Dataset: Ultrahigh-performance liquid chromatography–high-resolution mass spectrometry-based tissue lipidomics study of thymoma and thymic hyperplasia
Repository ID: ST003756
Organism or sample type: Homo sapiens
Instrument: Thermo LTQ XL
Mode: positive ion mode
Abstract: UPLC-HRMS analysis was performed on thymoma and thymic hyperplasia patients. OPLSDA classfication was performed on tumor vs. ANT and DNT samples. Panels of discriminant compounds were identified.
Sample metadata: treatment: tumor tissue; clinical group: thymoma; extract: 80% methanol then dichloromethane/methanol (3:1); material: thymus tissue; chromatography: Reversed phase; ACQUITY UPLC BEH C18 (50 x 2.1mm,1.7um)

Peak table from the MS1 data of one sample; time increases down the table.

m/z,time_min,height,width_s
783.131,6.83,1.7e4,11
781.829,6.83,1.7e4,4
783.683,6.85,6.1e4,10
196.751,6.85,5.7e4,8
195.770,6.85,4.9e4,11
198.633,6.85,3.5e4,6
174.018,6.85,3.4e4,7
782.201,6.85,3.0e4,10
783.847,6.85,2.7e4,13
782.156,6.85,2.3e4,10
782.142,6.85,2.1e4,12
782.993,6.85,2.1e4,10
776.253,6.85,1.6e4,13
783.179,6.85,1.6e4,8
808.626,6.86,1.1e5,5
782.802,6.86,4.8e4,13
782.283,6.86,3.4e4,12
783.797,6.86,3.1e4,9
783.934,6.86,2.3e4,7
784.922,6.86,1.9e4,9
812.540,6.86,1.9e4,18
782.119,6.86,1.7e4,6
793.559,6.86,1.7e4,11
785.067,6.86,1.7e4,10
782.650,6.87,1.2e5,8
785.596,6.87,5.6e4,8
198.635,6.87,3.6e4,11
782.829,6.87,3.3e4,12
782.189,6.87,2.8e4,9
792.541,6.87,2.7e4,11
782.948,6.87,2.6e4,4
783.897,6.87,1.9e4,14
781.975,6.87,1.9e4,10
782.062,6.87,1.8e4,13
785.371,6.87,1.7e4,9
785.350,6.87,1.6e4,8
809.612,6.89,1.5e5,5
782.455,6.89,1.1e5,10
784.550,6.89,8.0e4,14
196.745,6.89,5.6e4,4
808.503,6.89,4.6e4,11
782.367,6.89,4.5e4,13
794.528,6.89,3.0e4,18
429.269,6.89,2.7e4,23
805.550,6.89,2.2e4,19
618.147,6.89,1.8e4,17
273.493,6.90,4.5e4,21
176.685,6.90,3.2e4,8
782.896,6.90,2.5e4,13
965.852,6.90,1.9e4,19
808.668,6.92,7.6e4,11
808.486,6.92,5.5e4,11
809.523,6.92,4.1e4,11
809.669,6.92,3.7e4,11
198.857,6.92,3.5e4,11
198.637,6.92,3.3e4,9
816.549,6.92,2.4e4,22
808.339,6.92,1.8e4,10
198.979,6.92,1.8e4,11
808.633,6.93,1.7e5,5
783.618,6.93,1.2e5,14
782.732,6.93,4.4e4,5
808.786,6.93,2.6e4,10
198.985,6.93,1.7e4,11
811.610,6.95,5.4e4,8
830.562,6.95,4.7e4,8
176.797,6.95,3.3e4,10
202.399,6.95,2.8e4,12
809.736,6.95,2.2e4,7
722.511,6.95,2.1e4,13
808.273,6.95,2.0e4,7
202.148,6.96,6.0e4,12
732.522,6.96,5.5e4,15
884.612,6.96,3.6e4,12
808.250,6.96,1.7e4,8
782.792,6.96,1.6e4,4
809.637,6.98,7.0e4,8
808.891,6.98,1.9e4,4
808.290,6.98,1.8e4,8
754.535,6.98,1.8e4,9
196.742,6.98,1.6e4,7
807.581,6.98,1.6e4,6
808.475,6.99,6.2e4,11
808.725,6.99,4.0e4,9
808.432,6.99,3.4e4,9
809.704,6.99,2.8e4,12
808.396,6.99,2.8e4,11
808.374,6.99,2.5e4,4
809.688,6.99,2.4e4,14
754.575,6.99,2.1e4,8
808.317,6.99,1.8e4,11
618.139,6.99,1.5e4,4
196.746,7.01,4.6e4,6
808.458,7.01,4.3e4,9
905.590,7.01,3.1e4,9
831.565,7.01,2.3e4,11
183.141,7.01,2.0e4,12
811.262,7.01,1.9e4,13
808.818,7.01,1.8e4,5
661.525,7.01,1.6e4,8
